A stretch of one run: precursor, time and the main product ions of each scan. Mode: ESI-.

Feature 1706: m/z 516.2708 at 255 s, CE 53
"m/z","I(rel)"
"56.001","18"
"79.958","25"
"81.954","39"
"91.992","100"
"128.896","20"
"146.140","21"
"192.034","24"
"305.374","22"
"408.285","79"
"516.277","56"

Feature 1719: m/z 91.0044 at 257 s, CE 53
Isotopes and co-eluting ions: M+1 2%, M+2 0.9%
"m/z","I(rel)"
"55.585","100"
"65.917","86"
"80.117","91"

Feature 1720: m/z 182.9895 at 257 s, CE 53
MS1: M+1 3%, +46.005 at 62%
"m/z","I(rel)"
"68.996","100"
"112.987","24"

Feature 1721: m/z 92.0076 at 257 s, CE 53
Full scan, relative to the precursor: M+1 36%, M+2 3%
"m/z","I(rel)"
"58.949","96"
"59.944","82"
"90.112","100"

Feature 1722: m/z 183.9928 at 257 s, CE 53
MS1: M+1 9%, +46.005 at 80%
"m/z","I(rel)"
"68.996","100"
"69.999","52"
"112.987","8"
"113.990","13"
"127.163","5"

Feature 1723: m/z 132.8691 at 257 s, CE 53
"m/z","I(rel)"
"68.996","97"
"82.005","8"
"91.993","10"
"111.944","8"
"112.987","15"
"115.005","14"
"132.869","100"

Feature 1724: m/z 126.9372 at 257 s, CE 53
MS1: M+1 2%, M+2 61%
"m/z","I(rel)"
"63.955","8"
"82.947","100"
"89.084","11"
"91.988","16"
"91.994","28"

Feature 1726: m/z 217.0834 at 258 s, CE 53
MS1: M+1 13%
"m/z","I(rel)"
"52.962","36"
"55.946","32"
"58.030","47"
"74.025","49"
"90.891","34"
"90.970","39"
"101.073","100"
"113.074","86"

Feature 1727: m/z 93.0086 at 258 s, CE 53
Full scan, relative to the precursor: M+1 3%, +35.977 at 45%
"m/z","I(rel)"
"64.007","25"
"65.015","69"
"71.098","21"
"93.010","100"

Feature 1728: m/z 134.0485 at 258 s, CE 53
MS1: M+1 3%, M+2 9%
"m/z","I(rel)"
"102.975","30"
"107.038","55"
"110.129","31"
"134.049","100"

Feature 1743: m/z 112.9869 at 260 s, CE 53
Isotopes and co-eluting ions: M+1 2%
"m/z","I(rel)"
"68.996","100"
"91.992","3"

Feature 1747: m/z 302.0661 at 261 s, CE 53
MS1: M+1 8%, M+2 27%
"m/z","I(rel)"
"65.992","38"
"70.278","37"
"83.239","41"
"86.691","45"
"91.992","100"
"96.558","37"
"100.492","47"
"127.229","45"
"216.537","45"
"260.925","40"

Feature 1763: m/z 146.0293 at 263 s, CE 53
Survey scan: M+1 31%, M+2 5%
"m/z","I(rel)"
"58.996","100"
"104.854","39"
"135.102","47"
"146.029","86"

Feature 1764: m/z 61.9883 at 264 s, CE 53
"m/z","I(rel)"
"61.988","100"

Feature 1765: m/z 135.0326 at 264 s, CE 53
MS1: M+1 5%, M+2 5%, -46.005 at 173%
"m/z","I(rel)"
"65.015","44"
"66.010","15"
"89.025","4"
"92.026","100"
"106.030","5"
"133.017","3"
"135.033","62"

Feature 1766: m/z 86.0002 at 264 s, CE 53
"m/z","I(rel)"
"62.927","5"
"69.733","5"
"86.000","100"

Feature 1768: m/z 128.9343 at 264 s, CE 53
"m/z","I(rel)"
"56.878","15"
"66.903","17"
"67.176","14"
"72.994","17"
"84.944","100"

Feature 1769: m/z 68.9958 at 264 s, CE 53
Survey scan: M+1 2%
"m/z","I(rel)"
"53.044","81"
"53.790","85"
"59.929","100"
"60.458","96"

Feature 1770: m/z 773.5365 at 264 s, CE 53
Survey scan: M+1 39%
"m/z","I(rel)"
"67.008","4"
"74.976","4"
"78.959","100"
"90.008","4"
"91.992","12"
"119.945","4"
"135.022","4"
"279.233","7"
"773.539","24"

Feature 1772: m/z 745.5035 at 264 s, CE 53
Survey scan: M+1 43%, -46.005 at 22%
"m/z","I(rel)"
"61.900","4"
"78.959","100"
"91.993","19"
"255.234","6"
"279.234","12"
"399.996","3"
"745.509","25"

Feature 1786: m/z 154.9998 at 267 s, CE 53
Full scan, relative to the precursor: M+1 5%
"m/z","I(rel)"
"55.019","100"
"83.015","12"
"91.991","9"
"107.139","9"
"129.157","9"
"155.000","29"

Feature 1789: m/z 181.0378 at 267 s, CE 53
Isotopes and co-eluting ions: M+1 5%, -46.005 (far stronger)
"m/z","I(rel)"
"65.015","35"
"66.010","10"
"91.987","9"
"91.994","20"
"92.026","100"
"135.033","60"
"155.169","4"

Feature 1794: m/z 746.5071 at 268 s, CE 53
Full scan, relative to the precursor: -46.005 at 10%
"m/z","I(rel)"
"52.997","6"
"78.960","100"
"91.991","57"
"557.466","9"
"571.028","9"
"703.978","9"
"738.293","9"
"746.513","35"

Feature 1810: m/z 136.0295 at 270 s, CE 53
"m/z","I(rel)"
"65.015","26"
"66.010","12"
"66.018","32"
"67.013","7"
"92.026","38"
"93.023","24"
"93.030","100"
"107.033","3"

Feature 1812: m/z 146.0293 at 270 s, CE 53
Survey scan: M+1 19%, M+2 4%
"m/z","I(rel)"
"51.530","25"
"54.887","27"
"57.035","39"
"58.142","29"
"59.839","27"
"61.695","24"
"67.656","28"
"68.318","27"
"74.325","27"
"75.199","27"
"77.705","29"
"81.030","35"
"129.021","100"
"136.736","29"
"138.775","31"

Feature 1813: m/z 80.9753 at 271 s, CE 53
"m/z","I(rel)"
"56.653","91"
"67.331","85"
"73.812","100"

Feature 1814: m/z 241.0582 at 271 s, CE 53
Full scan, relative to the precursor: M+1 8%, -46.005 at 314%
"m/z","I(rel)"
"64.094","17"
"72.993","25"
"91.989","83"
"92.026","29"
"105.021","100"
"164.084","27"
"193.122","19"

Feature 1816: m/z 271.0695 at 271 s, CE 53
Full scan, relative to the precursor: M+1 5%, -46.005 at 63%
"m/z","I(rel)"
"58.027","8"
"65.015","36"
"66.010","12"
"91.991","19"
"92.026","100"
"116.969","9"
"135.033","40"
"168.796","8"

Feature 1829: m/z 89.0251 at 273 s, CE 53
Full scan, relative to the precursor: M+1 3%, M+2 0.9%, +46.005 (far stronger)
"m/z","I(rel)"
"70.935","1"
"71.014","3"
"87.009","2"
"89.025","100"

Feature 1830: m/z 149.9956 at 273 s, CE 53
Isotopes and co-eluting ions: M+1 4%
"m/z","I(rel)"
"70.953","16"
"91.991","100"
"106.006","34"
"120.918","23"
"142.019","18"
"149.996","71"

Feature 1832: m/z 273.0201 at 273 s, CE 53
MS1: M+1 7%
"m/z","I(rel)"
"60.962","12"
"68.996","100"
"89.025","23"
"91.991","34"
"112.987","26"
"172.807","13"

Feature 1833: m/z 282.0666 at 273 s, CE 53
"m/z","I(rel)"
"50.947","25"
"63.073","21"
"65.015","53"
"79.957","29"
"91.993","100"
"92.026","84"
"135.032","36"
"255.839","26"

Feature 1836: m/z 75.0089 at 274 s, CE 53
"m/z","I(rel)"
"52.448","28"
"69.061","34"
"69.474","38"
"75.009","100"

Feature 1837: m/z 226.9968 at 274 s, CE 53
"m/z","I(rel)"
"91.988","40"
"91.993","100"
"115.853","37"
"126.144","31"
"165.969","33"

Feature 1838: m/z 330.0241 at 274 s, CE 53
"m/z","I(rel)"
"68.996","100"
"70.018","28"
"91.988","32"
"91.993","72"
"154.987","35"

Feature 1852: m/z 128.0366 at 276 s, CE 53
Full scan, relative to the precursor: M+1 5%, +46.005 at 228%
"m/z","I(rel)"
"59.754","10"
"91.978","12"
"91.992","16"
"110.270","13"
"128.037","100"

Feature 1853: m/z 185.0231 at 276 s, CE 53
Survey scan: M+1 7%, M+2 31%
"m/z","I(rel)"
"61.987","30"
"68.996","100"
"75.322","32"
"90.595","34"
"93.778","32"
"96.644","37"
"166.925","38"

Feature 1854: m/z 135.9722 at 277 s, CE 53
"m/z","I(rel)"
"65.015","27"
"66.010","9"
"66.018","31"
"67.007","4"
"67.013","7"
"92.026","33"
"93.023","21"
"93.030","100"
"107.033","4"
"134.021","4"
"135.973","9"

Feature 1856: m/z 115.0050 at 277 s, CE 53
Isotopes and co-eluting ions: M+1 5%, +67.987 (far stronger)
"m/z","I(rel)"
"64.632","90"
"93.235","100"
"94.062","96"
"96.020","90"

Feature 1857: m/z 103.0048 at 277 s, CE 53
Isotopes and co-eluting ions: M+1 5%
"m/z","I(rel)"
"61.598","77"
"64.423","87"
"67.197","74"
"73.616","90"
"77.378","81"
"91.989","82"
"91.994","100"

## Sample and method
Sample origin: Mus musculus
Acquired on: Thermo Q Exactive Orbitrap
Study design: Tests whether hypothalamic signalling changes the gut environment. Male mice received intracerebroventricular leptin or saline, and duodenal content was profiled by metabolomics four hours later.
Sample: time: 4 h after injection; treatment: vehicle (saline); material: duodenum intestinal content; sample source: Intestinal content; treatment group: Vehicle
Study: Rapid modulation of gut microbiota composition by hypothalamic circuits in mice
